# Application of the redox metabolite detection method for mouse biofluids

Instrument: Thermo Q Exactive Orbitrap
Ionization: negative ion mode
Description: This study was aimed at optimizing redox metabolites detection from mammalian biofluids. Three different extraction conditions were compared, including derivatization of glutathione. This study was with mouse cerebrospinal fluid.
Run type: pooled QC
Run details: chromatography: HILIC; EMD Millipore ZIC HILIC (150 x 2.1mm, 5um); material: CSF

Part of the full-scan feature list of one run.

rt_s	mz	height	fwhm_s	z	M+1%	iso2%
310	428.933	2.2e4	3	-	-	-
310	398.956	1.7e4	9	-	-	-
310	147.030	1.5e5	72	-	-	-
310	93.019	5.8e4	98	-	-	-
310	294.180	4.2e4	21	-	-	-
310	276.988	3.1e4	3	-	-	-
310	94.977	2.6e4	8	-	-	-
310	294.135	2.4e4	9	-	-	-
310	138.942	2.3e4	11	-	-	-
310	112.999	2.2e4	36	-	-	-
310	319.899	1.9e4	12	-	-	-
310	143.035	1.7e4	11	-	-	-
310	102.064	1.7e4	15	-	-	-
312	200.020	1.7e5	23	1	8	-
312	173.082	3.0e4	38	-	-	-
312	107.991	2.6e4	17	-	-	-
312	192.103	2.2e4	32	-	-	-
312	166.044	1.9e4	15	-	-	-
312	239.129	1.9e4	6	-	-	-
313	90.028	1.5e5	24	-	-	-
313	156.030	6.3e4	27	-	-	-
313	145.014	2.7e4	27	-	-	-
313	134.973	1.9e4	6	-	-	-
313	94.030	1.7e4	9	-	-	-
315	125.061	2.9e4	44	-	-	-
315	191.129	2.1e4	11	-	-	-
315	262.153	1.9e4	32	-	-	-
315	181.992	1.8e4	8	-	-	-
315	242.982	1.6e4	6	-	-	-
315	167.058	1.6e4	12	-	-	-
316	149.097	6.4e4	125	-	-	-
316	220.147	3.9e4	15	-	-	-
316	91.029	3.5e4	23	-	-	-
316	124.004	2.1e4	18	-	-	-
316	121.041	2.1e4	14	-	-	-
316	236.174	2.0e4	6	-	-	-
316	130.095	1.5e4	9	-	-	-
317	426.937	1.6e5	5	-	-	-
317	260.993	9.7e4	3	-	-	-
317	531.943	6.6e4	3	-	-	-
317	276.987	3.3e4	3	-	-	-
318	96.977	1.4e5	11	-	-	-
318	187.042	5.1e4	17	-	-	-
318	236.105	2.1e4	11	-	-	-
318	108.022	1.8e4	24	-	-	-
319	89.022	3.9e4	12	-	-	-
319	134.047	2.7e4	26	-	-	-
319	96.009	2.7e4	8	-	-	-
319	144.976	2.4e4	26	-	-	-
319	173.118	2.3e4	54	-	-	-
319	217.035	1.8e4	9	-	-	-
319	321.211	1.8e4	14	-	-	-
319	244.985	1.8e4	5	-	-	-
319	78.967	1.7e4	11	-	-	-
319	130.993	1.6e4	12	-	-	-
321	147.030	1.6e5	8	-	-	-
321	327.180	3.4e4	5	-	-	-
321	89.027	2.8e4	8	-	-	-
321	145.087	2.5e4	14	-	-	-
321	139.077	1.9e4	38	-	-	-
321	240.059	1.9e4	17	-	-	-
321	312.914	1.9e4	12	-	-	-
321	201.077	1.7e4	23	-	-	-
321	113.097	1.7e4	11	-	-	-
321	173.046	1.7e4	9	-	-	-
321	397.227	1.6e4	13	-	-	-
322	183.103	3.4e4	110	-	-	-
322	222.915	2.3e4	6	-	-	-
322	149.995	2.2e4	23	-	-	-
322	197.155	1.6e4	30	-	-	-
324	103.040	5.4e4	63	-	-	-
324	197.031	4.2e4	21	-	-	-
324	169.098	3.6e4	65	-	-	-
324	167.005	3.5e4	29	-	-	-
324	211.134	2.6e4	94	-	-	-
324	141.056	2.1e4	18	-	-	-
324	206.163	2.1e4	15	-	-	-
324	152.044	1.7e4	14	-	-	-
325	372.957	1.8e4	5	-	-	-
325	418.942	1.8e4	3	-	-	-
325	350.976	1.2e5	3	-	-	-
325	260.993	9.2e4	3	1	18	-
325	123.999	7.5e4	29	-	-	-
325	531.943	7.5e4	3	-	-	-
325	231.982	3.9e4	6	-	-	-
325	522.911	3.6e4	5	-	-	-
325	184.961	3.5e4	8	-	-	-
325	148.994	3.1e4	18	-	-	-
325	276.988	3.1e4	3	-	-	-
325	155.993	3.0e4	11	-	-	-
325	232.974	2.8e4	8	-	-	-
325	193.008	2.3e4	12	-	-	-
325	123.045	2.2e4	50	-	-	-
325	105.936	1.8e4	8	-	-	-
325	501.925	1.8e4	11	-	-	-
325	277.995	1.7e4	5	-	-	-
325	297.883	1.7e4	15	-	-	-
325	180.034	1.7e4	33	-	-	-
327	150.002	8.1e4	35	-	-	-
327	321.001	4.6e4	21	-	-	-
